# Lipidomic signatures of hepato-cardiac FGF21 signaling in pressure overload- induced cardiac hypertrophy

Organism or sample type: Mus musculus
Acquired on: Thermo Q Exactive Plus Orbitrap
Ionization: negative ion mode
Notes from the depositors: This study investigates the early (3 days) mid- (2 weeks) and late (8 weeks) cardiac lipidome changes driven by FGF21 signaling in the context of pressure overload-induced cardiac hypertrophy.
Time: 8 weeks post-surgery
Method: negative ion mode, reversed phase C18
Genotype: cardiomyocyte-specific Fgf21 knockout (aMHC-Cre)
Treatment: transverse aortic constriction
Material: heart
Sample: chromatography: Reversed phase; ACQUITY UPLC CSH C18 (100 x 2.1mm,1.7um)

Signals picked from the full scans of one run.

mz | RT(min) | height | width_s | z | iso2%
371.0152 | 18.13 | 9.3e4 | 196 | - | -
158.8919 | 18.14 | 1.9e5 | 5 | - | -
218.8773 | 18.14 | 7.6e4 | 14 | - | -
541.0311 | 18.14 | 6.6e4 | 105 | - | -
199.8502 | 18.15 | 7.3e4 | 5 | - | -
230.9877 | 18.20 | 6.5e4 | 13 | - | -
276.9916 | 18.20 | 6.1e4 | 55 | - | -
451.0028 | 18.20 | 5.9e4 | 15 | - | -
483.0458 | 18.22 | 6.5e4 | 76 | - | -
199.8500 | 18.23 | 7.5e4 | 7 | - | -
239.0144 | 18.23 | 5.8e4 | 15 | - | -
158.8919 | 18.24 | 1.7e5 | 6 | - | -
309.1536 | 18.25 | 6.9e4 | 14 | - | -
641.0452 | 18.27 | 7.1e4 | 50 | - | -
539.0349 | 18.27 | 6.5e4 | 29 | - | -
183.0087 | 18.27 | 6.3e4 | 8 | - | -
365.0048 | 18.27 | 5.9e4 | 20 | - | -
224.9951 | 18.28 | 8.2e4 | 93 | - | -
155.8644 | 18.30 | 6.5e4 | 50 | - | -
665.0445 | 18.30 | 5.9e4 | 16 | - | -
319.0391 | 18.32 | 6.0e4 | 9 | - | -
659.0360 | 18.32 | 6.0e4 | 42 | - | -
230.9881 | 18.33 | 6.3e4 | 8 | - | -
281.0057 | 18.33 | 6.2e4 | 7 | - | -
307.0026 | 18.34 | 7.8e4 | 112 | - | -
255.0262 | 18.34 | 5.7e4 | 56 | - | -
410.1625 | 18.35 | 2.3e5 | 90 | - | -
424.1784 | 18.35 | 1.2e5 | 55 | - | -
367.0042 | 18.35 | 7.3e4 | 100 | - | -
245.0043 | 18.37 | 7.0e4 | 39 | - | -
507.0284 | 18.37 | 6.2e4 | 17 | - | -
377.0050 | 18.37 | 5.8e4 | 8 | - | -
199.8502 | 18.39 | 7.4e4 | 10 | - | -
236.9954 | 18.40 | 7.7e4 | 172 | - | -
549.0377 | 18.40 | 6.0e4 | 26 | - | -
575.0531 | 18.42 | 7.0e4 | 43 | - | -
499.0410 | 18.42 | 6.2e4 | 41 | - | -
223.0194 | 18.44 | 6.3e4 | 33 | - | -
353.0048 | 18.45 | 6.4e4 | 106 | - | -
226.9944 | 18.47 | 1.1e5 | 150 | - | -
293.1798 | 18.49 | 2.9e5 | 43 | - | -
208.8485 | 18.49 | 1.5e5 | 33 | - | -
289.0120 | 18.49 | 7.4e4 | 63 | - | -
483.0089 | 18.49 | 6.5e4 | 71 | - | -
274.9960 | 18.49 | 6.0e4 | 33 | - | -
675.0474 | 18.52 | 7.7e4 | 74 | - | -
355.0203 | 18.53 | 1.5e5 | 219 | - | -
199.8503 | 18.53 | 6.4e4 | 20 | - | -
155.8645 | 18.53 | 6.0e4 | 30 | - | -
523.0602 | 18.53 | 5.9e4 | 22 | - | -
183.0086 | 18.54 | 7.6e4 | 12 | - | -
156.9799 | 18.54 | 6.0e4 | 20 | - | -
341.0042 | 18.57 | 1.1e5 | 58 | - | -
619.0218 | 18.57 | 6.3e4 | 14 | - | -
385.0115 | 18.57 | 5.9e4 | 46 | - | -
746.6076 | 18.58 | 2.8e5 | 65 | - | -
230.9882 | 18.58 | 6.4e4 | 8 | - | -
367.0205 | 18.58 | 6.1e4 | 73 | - | -
515.0520 | 18.59 | 6.4e4 | 35 | - | -
385.0314 | 18.59 | 5.9e4 | 28 | - | -
742.6328 | 18.60 | 2.3e5 | 79 | 1 | -
321.2111 | 18.61 | 7.2e4 | 32 | - | -
613.0509 | 18.61 | 6.4e4 | 44 | - | -
395.0355 | 18.61 | 6.0e4 | 17 | - | -
230.9877 | 18.61 | 5.8e4 | 6 | - | -
603.0480 | 18.64 | 5.9e4 | 52 | - | -
341.2071 | 18.65 | 6.7e4 | 33 | - | -
298.1567 | 18.66 | 3.7e5 | 131 | - | -
575.0532 | 18.66 | 6.5e4 | 22 | - | -
605.0637 | 18.67 | 5.9e4 | 20 | - | -
309.1537 | 18.69 | 6.5e4 | 32 | - | -
321.0183 | 18.70 | 7.1e4 | 55 | - | -
839.6199 | 18.70 | 6.5e4 | 72 | - | -
623.0543 | 18.72 | 6.6e4 | 77 | - | -
726.6444 | 18.72 | 5.8e4 | 14 | - | -
231.0047 | 18.73 | 7.5e4 | 180 | - | -
593.0439 | 18.73 | 7.4e4 | 83 | - | -
718.5753 | 18.73 | 6.8e4 | 58 | - | -
1026.8013 | 18.73 | 5.9e4 | 17 | - | -
297.1467 | 18.74 | 2.8e5 | 79 | - | -
441.2534 | 18.74 | 7.3e4 | 41 | - | -
545.0426 | 18.74 | 5.8e4 | 4 | - | -
176.8584 | 18.75 | 2.3e5 | 12 | - | -
367.0205 | 18.75 | 6.9e4 | 27 | - | -
303.0076 | 18.75 | 6.1e4 | 42 | - | -
381.2325 | 18.76 | 1.0e5 | 63 | - | -
509.0244 | 18.76 | 6.2e4 | 22 | - | -
301.0120 | 18.76 | 6.2e4 | 86 | - | -
183.0091 | 18.77 | 9.2e4 | 10 | - | -
1045.8613 | 18.77 | 7.1e4 | 56 | - | -
242.1761 | 18.77 | 6.9e4 | 107 | - | -
735.5826 | 18.77 | 6.3e4 | 21 | - | -
655.0416 | 18.78 | 6.4e4 | 18 | - | -
746.6141 | 18.79 | 1.8e5 | 4 | - | -
747.6094 | 18.79 | 1.7e5 | 61 | - | -
294.1832 | 18.79 | 5.8e4 | 30 | - | -
309.1748 | 18.80 | 2.9e5 | 84 | - | -
337.2064 | 18.80 | 1.5e5 | 52 | - | -
341.1963 | 18.80 | 1.4e5 | 62 | - | -
764.6077 | 18.80 | 1.2e5 | 45 | - | -
